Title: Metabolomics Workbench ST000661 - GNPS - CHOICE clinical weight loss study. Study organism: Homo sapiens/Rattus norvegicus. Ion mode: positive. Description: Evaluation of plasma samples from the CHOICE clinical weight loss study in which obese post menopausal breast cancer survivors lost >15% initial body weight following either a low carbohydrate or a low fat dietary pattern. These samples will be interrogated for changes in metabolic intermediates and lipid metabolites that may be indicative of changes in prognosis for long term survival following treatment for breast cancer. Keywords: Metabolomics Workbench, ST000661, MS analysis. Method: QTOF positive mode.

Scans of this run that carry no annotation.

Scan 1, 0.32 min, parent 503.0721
MZ, norm. int.
503.0739, 535
445.0201, 56
309.0435, 202
253.0928, 183
195.0364, 1000
116.9676, 215
59.0650, 177

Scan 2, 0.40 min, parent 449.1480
MZ, norm. int.
449.1497, 642
432.1872, 81
393.0856, 176
389.1667, 102
389.1082, 128
389.0860, 51
389.0696, 102
389.0108, 51
389.0025, 128
367.0730, 825
367.0146, 199
337.0210, 71
333.0640, 118
318.9898, 46
309.1059, 91
291.0620, 44
285.0923, 88
285.0647, 164
285.0099, 44
284.9720, 1000
269.0022, 43
268.9872, 21
255.1690, 41
255.1228, 62
217.0775, 57
203.0636, 549
203.0331, 37
202.9949, 74
202.9687, 282
186.9909, 53
159.0746, 49
120.9641, 93

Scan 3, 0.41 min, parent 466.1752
MZ, norm. int.
466.1758, 823
449.1544, 951
448.2606, 34
448.1964, 134
432.2268, 66
430.0828, 66
406.1532, 128
393.0868, 1000
384.1461, 62
338.1366, 262
337.0247, 635
326.0755, 114
318.1351, 28
288.1261, 108
281.1366, 53
277.1219, 79
272.1283, 104
272.0927, 104
271.0966, 26
257.0721, 51
215.0817, 46
213.0756, 46

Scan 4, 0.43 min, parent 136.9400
MZ, norm. int.
136.9402, 1000
122.0460, 203
121.0419, 119
120.0461, 404
119.0643, 80
110.0603, 92
109.0756, 495
108.0675, 154
107.0595, 151
96.0466, 27
95.0614, 36
94.0679, 274
94.0519, 88
93.0589, 106
93.0427, 57
92.0509, 844
83.0486, 99
83.0388, 122
82.0683, 282
82.0302, 97
81.0637, 37
81.0484, 74
80.0510, 224
78.0334, 32
77.0459, 51
67.0760, 30
67.0683, 26
67.0568, 208
67.0445, 97
65.0410, 999
53.0500, 47

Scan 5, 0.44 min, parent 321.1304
MZ, norm. int.
321.1296, 1000
304.1519, 44
303.1701, 15
303.1588, 7
286.1362, 11
285.1563, 29
279.9623, 14
275.0733, 11
261.1512, 10
260.9920, 65
260.9554, 10
260.9142, 27
252.1674, 7
239.0683, 13
238.9920, 25
238.9403, 20
236.9171, 16
233.0880, 16
223.0023, 33
222.9755, 13
222.9397, 19
220.9373, 16
201.0892, 18
177.1295, 11
175.0741, 11
163.0160, 12
151.1023, 31
147.0430, 13
145.0651, 8
142.0444, 8
140.9333, 36
138.9378, 77
136.9401, 17
133.0646, 12
96.9277, 28
55.0610, 11

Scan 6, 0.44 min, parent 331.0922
MZ, norm. int.
314.2052, 50
313.1067, 20
296.1571, 25
272.1574, 61
271.1623, 28
271.1497, 24
271.0877, 28
270.9480, 268
249.0703, 20
249.0301, 1000
233.0551, 237
232.9967, 103
207.0207, 119
191.0425, 44
169.0863, 26
166.9501, 66
150.9734, 28
136.9378, 44
134.9454, 20
78.9564, 50

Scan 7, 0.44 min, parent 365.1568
MZ, norm. int.
365.1578, 1000
348.1744, 11
347.1963, 14
347.1793, 23
347.1220, 29
324.1718, 21
305.1788, 10
305.1311, 17
305.1197, 10
305.0796, 10
305.0482, 10
304.9998, 17
302.1369, 13
283.1292, 16
283.1209, 10
283.0901, 19
283.0450, 10
267.0991, 24
267.0635, 19
267.0397, 115
267.0191, 16
266.9931, 13
266.9249, 42
265.0260, 22
249.0438, 9
249.0239, 12
209.0914, 11
189.1235, 24
183.0831, 10
168.9509, 11
166.9487, 34
165.0660, 10
153.0646, 21
138.9397, 14
136.9408, 31
135.0883, 9

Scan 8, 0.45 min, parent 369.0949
MZ, norm. int.
369.0960, 915
351.2133, 37
309.0450, 35
287.0352, 79
286.9307, 22
270.9491, 1000
270.8841, 22
269.0554, 22
268.9952, 43
251.0349, 95
239.0284, 20
218.9363, 69
205.0126, 28
172.9075, 26
154.0776, 25
136.9404, 47
122.9200, 37
120.9663, 29

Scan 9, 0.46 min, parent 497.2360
MZ, norm. int.
497.2356, 1000
495.6520, 16
437.1265, 15
415.1920, 27
415.1044, 32
414.9075, 31
414.8903, 19
399.1442, 10
399.0986, 14
399.0472, 45
399.0216, 9
399.0023, 23
398.9236, 100
397.1618, 10
397.0634, 21
333.1137, 14
332.8926, 106
331.0974, 13
320.8063, 12
317.0688, 33
317.0101, 12
316.9206, 363
302.9184, 9
301.0798, 20
301.0596, 21
300.9479, 116
259.0067, 8
235.0454, 11
235.0115, 52
234.9168, 191
234.1703, 11
219.0156, 10
218.9426, 271
164.9337, 9
136.9399, 414

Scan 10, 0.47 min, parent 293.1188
MZ, norm. int.
293.1219, 1000
275.1985, 45
275.1690, 118
275.1367, 18
275.1190, 110
257.1761, 35
251.1671, 17
248.1159, 34
233.1562, 12
233.1203, 17
233.0503, 50
229.1304, 25
223.1222, 33
211.1331, 24
207.1328, 8
195.0047, 23
193.0075, 53
189.0866, 15
187.1470, 7
187.0621, 7
181.0257, 29
177.0676, 29
175.0509, 43
151.1095, 47
149.0830, 20
148.0532, 40
139.0835, 13
137.0588, 19
113.0980, 12
112.8943, 41
98.9844, 16
96.0847, 11
96.0515, 11
95.0884, 32
95.0670, 11
83.0529, 10

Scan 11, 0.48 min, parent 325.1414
MZ, norm. int.
325.1428, 1000
308.1369, 11
307.2332, 17
307.2115, 40
307.2000, 20
307.1634, 29
307.1509, 17
290.1733, 17
289.2393, 17
289.2189, 22
289.1866, 50
284.1721, 22
283.1339, 38
279.1604, 11
266.1282, 16
265.1948, 37
265.1474, 69
261.2299, 21
247.1802, 15
247.1354, 41
237.1432, 40
237.1055, 30
224.1130, 20
211.0654, 14
208.1334, 14
162.0574, 17
160.9003, 21
157.0881, 12
154.1214, 12
151.1208, 32
134.0558, 15
111.0507, 14
109.0294, 14
95.0890, 13
83.0927, 12
67.0567, 11

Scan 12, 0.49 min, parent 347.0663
MZ, norm. int.
347.0669, 1000
329.1815, 34
329.1444, 57
329.0548, 23
329.0177, 11
311.1017, 11
303.1062, 44
301.1185, 16
287.1796, 170
286.2817, 11
285.0681, 85
275.0780, 10
269.2081, 21
265.0496, 41
249.0290, 243
229.0407, 28
216.9745, 18
215.0325, 55
181.0513, 25
153.1383, 451
150.0534, 15
136.9787, 37
129.0229, 28
120.0824, 27
98.9837, 25
97.0689, 56
94.9321, 161

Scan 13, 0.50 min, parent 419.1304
MZ, norm. int.
419.1339, 1000
401.1270, 86
384.1447, 12
383.1914, 12
359.1768, 23
359.1265, 47
359.0739, 12
357.0746, 12
357.0173, 23
342.2160, 23
331.0781, 34
321.1020, 22
301.0767, 52
301.0627, 32
287.0648, 21
287.0514, 165
283.1992, 31
259.0628, 30
252.9172, 29
243.1153, 38
225.1678, 18
225.1593, 45
225.1326, 18
178.8798, 33
162.8992, 8
137.0629, 14
119.0491, 47
99.0440, 12
94.9288, 6
81.0710, 22

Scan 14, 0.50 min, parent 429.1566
MZ, norm. int.
429.1506, 1000
411.2563, 37
411.1705, 12
394.2421, 24
369.2069, 46
369.1012, 23
369.0633, 23
347.0738, 101
331.0717, 131
311.0870, 64
309.1046, 32
235.1752, 18
235.1427, 18
234.9908, 83
233.1558, 28
229.1785, 18
120.9612, 7
94.9308, 12
59.0681, 23

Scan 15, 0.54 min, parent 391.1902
MZ, norm. int.
391.1871, 1000
374.2451, 278
374.2220, 68
373.2333, 214
373.1980, 62
373.1725, 51
373.0468, 45
355.1880, 78
349.1865, 44
345.2262, 77
345.1790, 44
331.2050, 78
331.1771, 142
331.1334, 43
327.1819, 43
303.1237, 217
291.1666, 70
287.1596, 50
273.1128, 78
261.1445, 57
247.0946, 56
230.1352, 54
211.1250, 51
207.0588, 51
197.1654, 506
197.1327, 87
197.0408, 68
196.0423, 81
195.0379, 166
179.1552, 315
177.0887, 86
151.1125, 51
149.0246, 106
133.0696, 48
117.9748, 67
116.9682, 62

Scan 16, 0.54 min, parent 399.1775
MZ, norm. int.
399.1813, 1000
382.2373, 7
382.2215, 7
382.2132, 17
381.2775, 10
381.2451, 34
381.2045, 13
364.1800, 7
357.1946, 10
339.1776, 28
339.1380, 21
339.1137, 21
338.9568, 13
337.1918, 9
328.1688, 9
311.1224, 33
311.0970, 39
303.0927, 9
279.1709, 9
279.1357, 23
275.1670, 9
271.0982, 8
270.1150, 8
239.0874, 13
239.0263, 24
227.1393, 27
219.1368, 10
205.1356, 70
205.0966, 10
181.1396, 9
165.0625, 9
161.0708, 15
155.1117, 9
135.0458, 8
124.9932, 8
119.0509, 7

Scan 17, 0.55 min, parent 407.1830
MZ, norm. int.
407.1830, 1000
389.2361, 67
389.1969, 33
389.1707, 33
347.1921, 42
347.1558, 32
347.1408, 32
329.1073, 31
319.0923, 45
291.1304, 29
263.0856, 27
247.0750, 44
245.1353, 9
213.1925, 25
213.1590, 105
195.1467, 8
195.0358, 100
185.0938, 8
180.0979, 8
170.0867, 7
149.0228, 55
131.0797, 19
116.9677, 46

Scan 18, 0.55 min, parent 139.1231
MZ, norm. int.
139.1236, 1000
97.0764, 6
96.0714, 17
95.0619, 57
82.0543, 241
81.0466, 102
69.0474, 65
55.0447, 9
54.0387, 19

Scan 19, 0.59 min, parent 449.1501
MZ, norm. int.
449.1507, 754
393.0869, 1000
389.1887, 25
389.1581, 37
371.2044, 24
337.0246, 585
329.1140, 28
260.9958, 30
255.1981, 20
254.9795, 25
195.1525, 26
195.0388, 22
163.0197, 39
57.0751, 30

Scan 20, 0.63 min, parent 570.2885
MZ, norm. int.
570.2905, 710
376.2610, 30
195.1850, 60
195.0365, 1000
134.9793, 27
116.9686, 132

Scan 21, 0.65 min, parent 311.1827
MZ, norm. int.
311.1833, 276
293.2116, 669
293.0103, 22
275.2012, 45
251.2115, 1000
251.1793, 43
251.1236, 25
223.0960, 29
195.1502, 20
153.1389, 196
152.1304, 59

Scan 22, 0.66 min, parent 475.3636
MZ, norm. int.
475.3661, 1000
458.3478, 20
457.3146, 43
457.2537, 26
440.2856, 19
416.2137, 19
415.2123, 213
415.1752, 56
414.2076, 18
399.2554, 18
387.1886, 18
376.2606, 695
355.1668, 23
355.1295, 23
302.1810, 64
293.1843, 37
292.2022, 34
281.2183, 52
281.1907, 70
250.1820, 19
247.0947, 19
245.1715, 19
217.0167, 18
195.1830, 17
195.0390, 34
100.1145, 67
59.0639, 26

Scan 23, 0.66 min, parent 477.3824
MZ, norm. int.
477.3780, 1000
460.2796, 41
459.3283, 27
459.2633, 14
441.2866, 40
436.2222, 13
417.2965, 39
417.2707, 137
417.2034, 52
389.2133, 50
378.2627, 25
377.2675, 50
376.2609, 459
360.2036, 49
302.1782, 44
288.1557, 11
283.2403, 91
283.2263, 32
283.2106, 26
282.2265, 32
231.0635, 39
195.1869, 36
102.1292, 275
102.1033, 19
102.0916, 10
60.0924, 15
60.0826, 15

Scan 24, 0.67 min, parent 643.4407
MZ, norm. int.
643.4448, 798
641.4034, 82
607.2529, 32
590.3342, 47
583.3421, 23
583.2303, 47
381.2370, 51
376.2610, 300
268.2447, 32
268.2202, 36
268.1907, 1000
268.1666, 69
267.2224, 21
267.2021, 157
250.1982, 128
249.2068, 31
233.1600, 30
210.1483, 28
209.1230, 28
208.1347, 236
207.1530, 75
195.0371, 100

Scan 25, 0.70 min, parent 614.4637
MZ, norm. int.
614.4637, 455
420.3107, 37
376.2633, 32
239.2125, 1000
239.1783, 103
238.1814, 77
237.0814, 24
221.2016, 426
151.1231, 30

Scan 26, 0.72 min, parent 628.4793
MZ, norm. int.
628.4740, 57
611.1575, 1000
555.0960, 261
499.0351, 24
423.0022, 66
253.2274, 168
253.1945, 22

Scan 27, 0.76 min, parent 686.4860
MZ, norm. int.
686.4877, 470
668.4103, 28
668.3710, 63
651.3755, 21
626.3400, 22
311.2331, 876
310.2383, 65
308.1813, 30
293.2229, 82
292.2278, 20
270.2083, 31
251.2113, 1000
250.1817, 23
209.2003, 40
153.1383, 31

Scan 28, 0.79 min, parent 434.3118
MZ, norm. int.
434.3128, 1000
417.2685, 7
417.2177, 12
416.2946, 21
400.2878, 6
399.2745, 8
399.2435, 5
393.2322, 20
393.1985, 34
389.1912, 8
383.2531, 6
376.2593, 29
374.2420, 8
374.2074, 11
356.2124, 5
351.1794, 14
346.2056, 10
333.1748, 141
315.1643, 9
302.1887, 11
293.1894, 7
275.1751, 7
270.1867, 7
258.1209, 5
240.2127, 17
233.0896, 6
222.2030, 11
221.2003, 6
209.1310, 7
195.0366, 16
119.0837, 7
116.9658, 6
59.0640, 128

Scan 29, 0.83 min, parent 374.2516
MZ, norm. int.
374.2523, 668
357.2595, 268
357.1838, 115
356.2861, 57
356.2568, 115
356.2331, 76
356.1689, 57
351.2054, 57
351.1837, 47
333.1716, 1000
314.2285, 72
301.1399, 35
297.1703, 35
296.2227, 70
286.1804, 34
220.1592, 30
207.1331, 56
192.9835, 63
180.1406, 54
179.1419, 54
161.0565, 26
135.0918, 47
119.0691, 22
119.0471, 85
117.0704, 22
116.9701, 44
115.0689, 43
113.1012, 22
105.0838, 31
93.0704, 59
79.0621, 81
69.0877, 34

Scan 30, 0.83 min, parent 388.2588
MZ, norm. int.
371.3215, 75
371.2440, 75
371.2186, 27
371.1876, 142
371.0551, 27
370.2723, 99
370.2241, 68
353.1445, 27
352.3281, 63
342.2605, 59
335.2984, 65
332.2150, 26
332.1347, 1000
331.1292, 330
331.0975, 26
328.2219, 38
315.1358, 63
315.1255, 40
310.2329, 25
276.0695, 84
275.0703, 81
232.0829, 70
231.0767, 50
228.0487, 43
195.0349, 469
176.0191, 150
175.0139, 327
151.1083, 37
148.1206, 26
147.1170, 39
129.0546, 31
116.9675, 78
95.0874, 38
84.0614, 36
71.0510, 34
57.0754, 39

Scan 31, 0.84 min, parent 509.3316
MZ, norm. int.
509.3289, 688
492.1968, 37
491.3243, 22
491.1756, 46
491.1479, 28
450.1524, 195
449.2975, 21
449.1487, 958
421.2818, 21
394.0950, 49
393.0855, 1000
349.0642, 29
338.0329, 29
337.2035, 27
337.0237, 374
323.0419, 22
315.2445, 24
315.1994, 47
315.1769, 25
309.0373, 27
260.9899, 32
195.0343, 119
184.0736, 256
175.0202, 24

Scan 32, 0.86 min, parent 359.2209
MZ, norm. int.
342.1005, 190
341.2984, 52
341.2499, 69
341.2141, 923
341.1805, 1000
318.1930, 150
317.1938, 125
317.1573, 25
313.2380, 25
300.1569, 97
299.1996, 48
299.1769, 105
299.1557, 202
299.0032, 73
271.1460, 100
257.9627, 221
257.1606, 187
256.9688, 157
255.1107, 45
255.0972, 45
242.1455, 65
231.1026, 43
229.0497, 106
211.1119, 81
204.1353, 60
192.0986, 58
175.1118, 154
173.0704, 141
153.0466, 52
145.1004, 67
145.0632, 135
129.0696, 64
111.0524, 30
83.0525, 43
81.0699, 25
59.0624, 32

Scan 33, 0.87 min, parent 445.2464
MZ, norm. int.
445.2469, 1000
427.3245, 17
427.2968, 22
410.0582, 16
385.1895, 21
341.0405, 10
332.0198, 41
324.9064, 15
251.2434, 21
251.2124, 74
251.1696, 39
251.0869, 9
238.1409, 13
233.2175, 8
233.2025, 8
209.1998, 26
195.0361, 55
175.1192, 7
93.0691, 8
59.0873, 6
59.0640, 245

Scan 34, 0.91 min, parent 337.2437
MZ, norm. int.
337.2417, 1000
320.2278, 40
319.2822, 51
319.2372, 50
319.1919, 50
295.1712, 16
277.2261, 154
277.1889, 16
277.1419, 21
249.1589, 305
237.1697, 20
235.1742, 15
231.1523, 110
221.1628, 36
221.1170, 17
195.0322, 27
192.1609, 13
191.1523, 22
181.1316, 13
179.1547, 34
178.1452, 15
177.1406, 34
167.1048, 12
165.1385, 16
164.1449, 16
163.0101, 20
152.1284, 26
151.1200, 29
151.0314, 16
129.0630, 14
122.0844, 12
107.0851, 13
84.0820, 12
83.0511, 30
81.0736, 20
59.0624, 16

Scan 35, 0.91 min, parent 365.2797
MZ, norm. int.
365.2803, 1000
347.2570, 290
347.2066, 98
329.2520, 59
306.2024, 34
305.2211, 226
264.1347, 32
263.1807, 21
259.1832, 32
251.2146, 31
251.1526, 10
245.1674, 82
237.1718, 50
236.1768, 30
210.1505, 28
209.1660, 28
207.1511, 28
195.0344, 91
193.1305, 36
192.1375, 27
191.1082, 22
189.1013, 9
181.1254, 26
179.1205, 9
164.1087, 17
153.1398, 32
150.0578, 24
145.0741, 16
141.1230, 23
135.0933, 53
129.0734, 7
125.0712, 22
121.0738, 29
115.0559, 21
72.0451, 11
53.0420, 19

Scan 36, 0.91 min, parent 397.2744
MZ, norm. int.
397.2737, 1000
380.2468, 96
380.2201, 128
380.1986, 96
379.2969, 96
379.2421, 96
363.2842, 63
361.2518, 125
337.2646, 181
337.2427, 136
337.2095, 323
337.1919, 90
337.1613, 361
319.2264, 264
319.1922, 534
309.1580, 58
277.0363, 109
256.1947, 263
252.2067, 78
250.0796, 104
221.1681, 73
219.1127, 73
212.1628, 143
196.1370, 184
193.1350, 171
179.1517, 44
179.0922, 66
170.1192, 310
152.1104, 91
150.0260, 342
149.0245, 89
126.0884, 37
122.0692, 36
108.0785, 68
101.0590, 33
99.0820, 33

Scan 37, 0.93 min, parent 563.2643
MZ, norm. int.
563.2637, 1000
561.4771, 14
507.2010, 13
503.1989, 15
403.2417, 6
393.0895, 31
369.2737, 8
369.0424, 13
337.0252, 35
260.9917, 22
195.0359, 106
147.1169, 7
116.9689, 12
59.0637, 284

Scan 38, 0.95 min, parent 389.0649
MZ, norm. int.
389.0660, 49
371.0539, 158
195.0360, 1000
152.9887, 21
134.9790, 39
116.9686, 329

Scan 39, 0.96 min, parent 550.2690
MZ, norm. int.
550.2723, 1000
494.2419, 31
494.2064, 251
449.1509, 384
393.0835, 107
359.1797, 8
337.0286, 44
260.9935, 30
102.0928, 24

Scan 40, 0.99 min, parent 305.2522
MZ, norm. int.
305.2496, 389
288.2241, 20
287.2485, 1000
287.2039, 85
287.0638, 48
286.3389, 41
275.2007, 27
263.1839, 46
245.1669, 57
230.1725, 24
229.1635, 24
219.1492, 24
217.1717, 27
213.1270, 23
205.1268, 23
165.1354, 21
161.1307, 31
159.0950, 20
152.1327, 45
151.1228, 184
108.0707, 27
95.0632, 31
